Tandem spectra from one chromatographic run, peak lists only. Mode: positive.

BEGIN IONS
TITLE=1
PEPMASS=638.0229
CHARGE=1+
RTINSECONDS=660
600.9329 11
582.2479 100
581.2457 76
526.1859 37
525.1823 29
506.4961 15
394.0947 12
393.0863 23
391.1742 12
330.2485 29
329.2436 17
323.2254 15
310.8914 12
152.0720 18
END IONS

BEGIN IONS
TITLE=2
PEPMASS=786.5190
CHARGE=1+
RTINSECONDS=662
769.6032 100
768.9537 25
768.2783 31
748.4329 24
731.2618 23
728.6003 44
727.7959 34
704.7606 25
701.4692 41
636.0775 33
502.5409 23
468.2087 56
467.1907 56
311.2626 23
END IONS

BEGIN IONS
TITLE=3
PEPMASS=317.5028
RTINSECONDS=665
298.9247 89
284.7556 33
238.3011 24
231.0922 55
229.9226 29
201.9421 28
174.9389 100
123.1577 33
121.1366 23
END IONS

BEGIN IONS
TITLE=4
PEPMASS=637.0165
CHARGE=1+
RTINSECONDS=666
631.8861 2
581.2443 100
525.1810 36
480.4554 2
436.7270 2
393.0884 13
337.0236 5
330.2479 5
329.2434 5
323.2292 2
152.0706 4
143.1369 2
END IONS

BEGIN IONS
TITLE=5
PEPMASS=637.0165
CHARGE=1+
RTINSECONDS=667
629.0126 15
620.5352 2
619.5251 10
600.4260 2
581.2861 100
579.0582 6
577.3807 5
576.5807 3
552.0674 2
549.3117 2
525.2416 4
487.3799 2
330.2838 2
329.2889 2
END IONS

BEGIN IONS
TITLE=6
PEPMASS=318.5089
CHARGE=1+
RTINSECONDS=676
301.3077 5
277.6941 7
203.1096 8
157.1642 3
143.1776 11
111.1281 100
80.0981 6
END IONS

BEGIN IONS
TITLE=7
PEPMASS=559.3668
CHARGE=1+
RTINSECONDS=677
550.7459 5
542.4096 34
541.4899 100
540.5001 15
523.4703 10
522.5854 6
503.1755 23
501.4297 6
499.1512 15
474.3711 5
429.2511 4
257.1897 4
240.9433 5
195.1219 4
END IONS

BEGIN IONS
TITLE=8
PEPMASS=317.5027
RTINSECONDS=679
314.3274 6
309.2685 13
299.2493 23
259.1002 7
257.2778 18
205.1357 6
191.2103 13
157.1744 6
128.1343 8
127.1349 49
126.0607 27
124.1566 9
95.0829 100
94.1326 23
END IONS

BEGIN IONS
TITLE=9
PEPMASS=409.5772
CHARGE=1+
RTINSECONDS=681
390.7587 2
376.7964 47
348.6590 4
110.0664 2
109.1273 100
END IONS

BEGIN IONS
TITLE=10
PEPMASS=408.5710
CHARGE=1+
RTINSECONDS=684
391.3557 2
389.6602 2
377.6769 1
152.1652 2
110.0739 2
109.0759 100
108.0891 50
107.0855 2
END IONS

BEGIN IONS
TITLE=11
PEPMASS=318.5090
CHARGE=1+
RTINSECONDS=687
301.1691 38
282.0907 35
275.3318 27
260.2567 26
224.2708 35
188.2253 39
177.9171 26
172.1111 35
164.1710 28
156.9622 100
150.1149 81
122.1134 29
101.0763 29
98.9606 38
END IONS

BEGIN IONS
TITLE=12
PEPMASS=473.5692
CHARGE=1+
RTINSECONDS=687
154.0145 4
153.0213 51
152.1545 100
135.1301 10
134.1531 20
END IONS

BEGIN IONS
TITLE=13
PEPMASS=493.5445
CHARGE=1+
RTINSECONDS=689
493.5447 100
174.0530 6
152.0710 6
102.0551 1
END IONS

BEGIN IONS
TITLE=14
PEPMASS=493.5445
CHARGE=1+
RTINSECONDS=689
476.4393 61
475.3616 76
396.2522 91
174.1034 100
END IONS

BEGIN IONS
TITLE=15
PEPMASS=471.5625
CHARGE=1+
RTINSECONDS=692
152.9964 17
152.0417 100
135.0239 3
134.0462 20
END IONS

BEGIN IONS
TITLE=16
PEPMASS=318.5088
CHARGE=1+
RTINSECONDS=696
315.2463 12
301.1637 50
300.1504 18
290.2496 7
221.0131 6
191.2368 9
186.1246 6
160.0700 8
157.1510 18
141.1150 8
122.0293 6
109.0660 11
99.1169 8
95.1267 100
END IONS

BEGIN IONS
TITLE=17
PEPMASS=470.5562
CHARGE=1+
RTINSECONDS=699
453.3237 3
153.1188 1
152.0252 100
134.0269 18
125.9899 2
END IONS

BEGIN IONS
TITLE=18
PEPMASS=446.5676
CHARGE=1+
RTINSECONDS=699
148.0510 2
147.1264 100
128.1049 11
105.0940 5
104.0959 9
END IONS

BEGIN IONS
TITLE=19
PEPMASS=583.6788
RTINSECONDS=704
566.3084 21
565.4456 42
556.4860 34
552.8275 14
547.3383 13
525.5984 100
524.6948 26
523.3848 17
521.4088 17
509.5947 19
498.2675 15
455.0921 14
423.2772 12
219.1752 27
END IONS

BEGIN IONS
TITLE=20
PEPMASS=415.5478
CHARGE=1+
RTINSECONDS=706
116.1167 1
115.0715 100
114.4379 1
END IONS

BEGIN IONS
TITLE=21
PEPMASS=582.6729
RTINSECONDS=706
565.4519 100
564.4493 81
552.2909 21
550.8011 15
546.3409 20
526.7928 18
525.9406 30
524.5261 77
523.2332 48
522.4111 40
497.2225 40
403.1508 16
283.2481 15
281.3044 15
END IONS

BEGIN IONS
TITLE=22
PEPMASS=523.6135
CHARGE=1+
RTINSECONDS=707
505.6054 6
224.1451 44
223.1389 20
207.1182 19
206.1120 100
205.1060 77
204.0998 10
191.1125 5
164.1236 59
164.1016 5
163.1174 46
163.0952 5
162.1111 5
133.0845 5
END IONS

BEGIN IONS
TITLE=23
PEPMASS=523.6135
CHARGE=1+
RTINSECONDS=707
504.6797 41
503.7012 5
490.6773 79
225.2425 3
224.1447 100
223.1539 45
207.1104 9
206.1096 45
205.1260 35
204.1566 6
192.1354 3
191.1464 2
164.1013 11
163.1281 7
END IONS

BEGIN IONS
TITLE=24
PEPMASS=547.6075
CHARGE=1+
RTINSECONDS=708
530.3317 100
529.3840 85
END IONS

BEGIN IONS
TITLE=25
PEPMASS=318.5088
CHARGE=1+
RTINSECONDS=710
301.3029 42
276.1678 5
274.2714 7
259.1004 8
254.7787 7
232.9829 7
223.2780 19
220.9222 10
218.2199 10
187.1319 5
157.1580 19
111.1290 84
108.1446 17
95.1225 100
END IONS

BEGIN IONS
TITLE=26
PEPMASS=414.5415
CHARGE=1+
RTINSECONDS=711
325.3236 1
301.1782 3
115.0833 100
114.1043 4
END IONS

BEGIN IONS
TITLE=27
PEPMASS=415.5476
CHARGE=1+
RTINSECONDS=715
116.0506 8
115.0528 100
END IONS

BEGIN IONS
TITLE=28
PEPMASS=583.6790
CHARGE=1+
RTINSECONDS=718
567.3381 98
566.2794 66
565.2502 100
538.8130 21
525.4266 77
524.1184 39
523.0228 72
509.3188 25
499.0247 27
453.4174 22
311.1297 22
283.1951 58
219.1672 51
152.1408 21
END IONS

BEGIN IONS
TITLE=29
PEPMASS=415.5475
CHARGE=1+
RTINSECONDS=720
116.0331 2
115.0624 100
END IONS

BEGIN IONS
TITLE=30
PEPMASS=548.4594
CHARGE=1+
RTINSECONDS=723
539.7126 34
531.3884 96
530.4056 94
529.1416 16
513.3085 29
512.3648 28
490.4817 100
489.4534 61
488.1013 22
485.3762 24
472.4901 25
463.1178 36
428.2892 16
310.2652 24
END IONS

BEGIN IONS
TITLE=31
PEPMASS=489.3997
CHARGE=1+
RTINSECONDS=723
429.3799 19
428.3738 5
223.1391 62
206.1122 95
205.1062 100
204.1000 6
192.0966 4
191.1128 8
190.1066 4
164.1016 5
163.1176 65
163.0957 5
162.1114 20
136.1066 4
END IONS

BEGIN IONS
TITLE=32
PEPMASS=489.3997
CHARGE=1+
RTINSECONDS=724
471.3926 19
470.4073 13
457.3578 75
456.4648 31
429.3782 21
428.4024 8
223.1259 100
222.2661 10
206.1184 20
205.1234 26
204.2103 3
164.1768 1
163.1339 4
162.1299 1
END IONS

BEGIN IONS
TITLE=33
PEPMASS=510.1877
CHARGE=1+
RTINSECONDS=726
502.3607 1
313.0973 4
311.0963 2
239.0767 75
238.0808 36
237.0801 100
224.0557 1
163.0611 2
END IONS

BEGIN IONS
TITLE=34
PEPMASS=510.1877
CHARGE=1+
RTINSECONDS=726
493.4479 1
461.0967 100
313.2438 2
311.2658 2
239.0895 11
238.0378 5
237.0844 11
END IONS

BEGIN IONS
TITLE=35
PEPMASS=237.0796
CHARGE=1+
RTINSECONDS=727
220.1419 8
219.1020 100
209.1746 5
201.2265 11
195.0922 4
191.1577 11
179.1443 35
177.1089 21
172.1644 5
166.2060 4
163.1253 9
152.1470 5
109.1011 7
105.1254 5
END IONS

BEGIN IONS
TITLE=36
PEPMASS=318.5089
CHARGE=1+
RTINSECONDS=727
301.2558 48
300.2789 21
283.3394 9
249.1312 7
243.1373 13
237.1968 11
233.1733 10
173.0569 8
157.1432 24
153.1741 7
137.1537 7
133.1537 8
111.1452 100
99.0894 16
END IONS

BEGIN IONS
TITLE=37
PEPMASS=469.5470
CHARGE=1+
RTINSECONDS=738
452.4487 1
451.3084 2
409.0857 1
170.0685 2
169.0454 100
150.9849 1
150.0475 64
END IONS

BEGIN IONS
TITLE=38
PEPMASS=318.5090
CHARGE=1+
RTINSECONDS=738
301.1588 53
300.1305 46
283.2537 17
276.1070 14
260.3246 12
255.2729 27
243.1345 17
206.2360 21
189.1274 13
157.0973 41
125.1365 13
101.0693 13
97.1292 13
95.1275 100
END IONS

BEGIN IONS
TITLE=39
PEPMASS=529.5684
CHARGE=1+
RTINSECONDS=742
512.3633 3
511.3685 3
471.1044 2
469.0388 2
441.2449 1
399.2094 1
381.2071 3
319.1616 2
230.0191 4
229.0201 100
210.0594 7
153.0242 2
152.0336 36
133.9934 8
END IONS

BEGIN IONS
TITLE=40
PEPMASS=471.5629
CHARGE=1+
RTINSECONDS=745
454.4909 5
453.5363 100
411.1426 1
152.0404 5
134.0529 1
END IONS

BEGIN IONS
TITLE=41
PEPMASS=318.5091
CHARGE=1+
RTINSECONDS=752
301.2513 100
276.1233 9
261.2019 9
260.0972 12
243.2122 9
185.1078 10
183.1706 10
175.2256 23
158.2016 8
157.1509 67
155.0615 16
115.0813 14
111.1450 71
108.0841 13
END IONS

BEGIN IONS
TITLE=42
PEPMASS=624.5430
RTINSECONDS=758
615.7545 3
607.4742 23
606.3115 3
467.3384 100
379.3205 3
327.1568 52
309.0567 2
283.2798 5
273.1814 7
239.1669 2
221.0948 6
177.0419 7
141.1427 3
133.0326 7
END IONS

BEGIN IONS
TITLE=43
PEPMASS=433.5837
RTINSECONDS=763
416.2313 5
415.4330 18
402.3556 5
377.1765 8
372.6619 11
359.3857 3
323.0068 2
320.9967 1
289.2085 2
275.1447 2
141.1883 2
134.0588 3
133.0619 100
127.1133 2
END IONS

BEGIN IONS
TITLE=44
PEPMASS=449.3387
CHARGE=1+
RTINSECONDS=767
432.2570 19
431.3117 100
417.3877 14
413.2465 18
405.0428 8
391.1637 23
390.0364 9
389.0909 31
365.0116 9
363.8181 8
361.3293 8
343.0796 8
291.1601 16
290.2458 15
END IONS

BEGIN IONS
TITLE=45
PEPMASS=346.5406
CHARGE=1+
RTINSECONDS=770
328.2308 100
END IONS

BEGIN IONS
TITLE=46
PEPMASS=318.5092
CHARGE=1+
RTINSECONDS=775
301.2268 100
300.2377 19
283.2063 14
263.1531 11
260.1680 11
255.2681 10
243.1889 15
223.2192 10
215.0576 14
208.9789 8
169.1336 13
157.1041 43
143.1241 9
99.0853 25
END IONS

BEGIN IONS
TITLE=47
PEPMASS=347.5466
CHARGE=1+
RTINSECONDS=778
331.2220 20
330.1729 49
329.2378 92
312.2553 8
305.1462 13
301.2153 11
291.1142 100
289.2317 8
288.2793 12
287.1365 18
264.9856 8
263.0756 10
261.2762 17
235.1865 10
END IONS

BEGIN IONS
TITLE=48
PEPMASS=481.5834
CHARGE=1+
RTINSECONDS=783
182.1125 2
181.1089 100
163.0760 3
131.0498 1
122.0907 2
121.0875 78
121.0629 1
120.0813 10
END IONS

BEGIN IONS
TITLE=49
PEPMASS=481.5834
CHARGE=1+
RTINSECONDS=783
463.5668 3
448.7484 21
420.7465 10
182.1208 3
181.1461 100
163.1130 2
121.0940 24
120.1199 4
END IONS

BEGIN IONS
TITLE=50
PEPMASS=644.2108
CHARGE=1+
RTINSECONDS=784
627.4519 14
626.3607 6
609.2271 11
595.1282 100
594.0938 10
447.1795 13
446.0653 5
373.0839 29
372.0983 9
371.1659 10
357.0340 12
355.1112 7
225.0421 7
222.9868 7
END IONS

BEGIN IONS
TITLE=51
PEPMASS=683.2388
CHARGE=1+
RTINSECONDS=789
674.5785 68
673.8887 29
666.5460 30
665.5024 100
664.7501 63
638.8182 41
627.4461 43
624.9766 80
623.4714 76
622.8376 42
599.1743 37
598.3271 41
555.2202 41
511.3811 32
END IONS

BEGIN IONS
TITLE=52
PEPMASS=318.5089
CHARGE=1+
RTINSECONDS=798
301.1479 100
300.2350 15
283.2346 11
263.0851 8
260.1634 7
259.1880 10
255.1959 7
169.0944 6
157.0310 38
155.1336 6
111.1399 18
101.1170 7
99.1245 20
97.0524 7
END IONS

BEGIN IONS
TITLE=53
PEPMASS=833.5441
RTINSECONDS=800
812.6207 18
689.4077 67
625.2704 27
602.0844 22
535.4627 28
533.2327 32
401.1396 20
342.8725 18
327.2908 67
298.9929 100
283.2276 62
280.9751 55
265.1480 18
184.0733 63
END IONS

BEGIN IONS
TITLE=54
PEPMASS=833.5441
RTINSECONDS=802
816.7235 100
815.3442 79
775.4938 33
774.7040 29
773.4753 45
748.3851 65
689.4432 38
648.3767 30
625.2852 29
607.3397 32
563.2739 31
533.2706 36
489.1329 66
298.9665 93
END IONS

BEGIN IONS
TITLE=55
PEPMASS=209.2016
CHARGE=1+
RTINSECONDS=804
192.1874 13
191.0828 100
181.0323 5
173.2027 5
167.0269 37
163.1465 7
151.1877 14
148.9935 51
139.0974 22
135.1346 7
124.0570 8
123.1569 5
113.1001 4
100.1230 8
END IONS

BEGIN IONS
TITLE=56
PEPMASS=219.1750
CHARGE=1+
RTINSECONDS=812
203.1847 38
202.2278 11
201.2550 100
191.0657 24
178.1739 11
177.1848 34
175.1332 10
173.2100 8
161.1931 23
159.0350 42
149.1263 13
137.1241 5
123.1497 12
107.1101 11
END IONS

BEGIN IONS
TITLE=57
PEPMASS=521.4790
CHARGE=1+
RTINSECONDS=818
382.2677 2
381.2634 27
311.2753 100
310.3616 8
152.0849 13
134.0489 2
END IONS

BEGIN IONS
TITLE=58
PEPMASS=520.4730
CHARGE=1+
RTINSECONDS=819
503.2815 2
381.2807 21
380.3282 2
310.2617 100
152.0302 12
134.0319 2
END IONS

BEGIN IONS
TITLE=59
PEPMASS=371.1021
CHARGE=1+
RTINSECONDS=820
355.0710 49
339.0385 3
299.0628 7
285.0107 100
281.0522 11
268.9789 4
266.9999 57
223.0645 2
209.0797 1
183.0651 2
181.0852 2
149.0454 5
133.0862 2
91.0580 1
END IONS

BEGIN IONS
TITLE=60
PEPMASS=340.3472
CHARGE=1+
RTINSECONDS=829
323.3180 100
322.3397 54
305.3017 45
304.3251 28
284.3356 4
270.3177 3
269.3256 4
242.2780 3
227.2124 4
213.2177 3
199.2327 3
185.2170 2
178.1897 2
150.1484 2
END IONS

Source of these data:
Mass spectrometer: LTQ Velos ETD
Preparation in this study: Modified Folch (MPLEx) extraction of 200 µL CSF; lipids reconstituted in methanol, CSH C18 UPLC, Velos-ETD Orbitrap, positive mode, HCD and CID fragmentation.
Run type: pooled QC
Method: lipidomics LC-MS/MS positive mode
Title: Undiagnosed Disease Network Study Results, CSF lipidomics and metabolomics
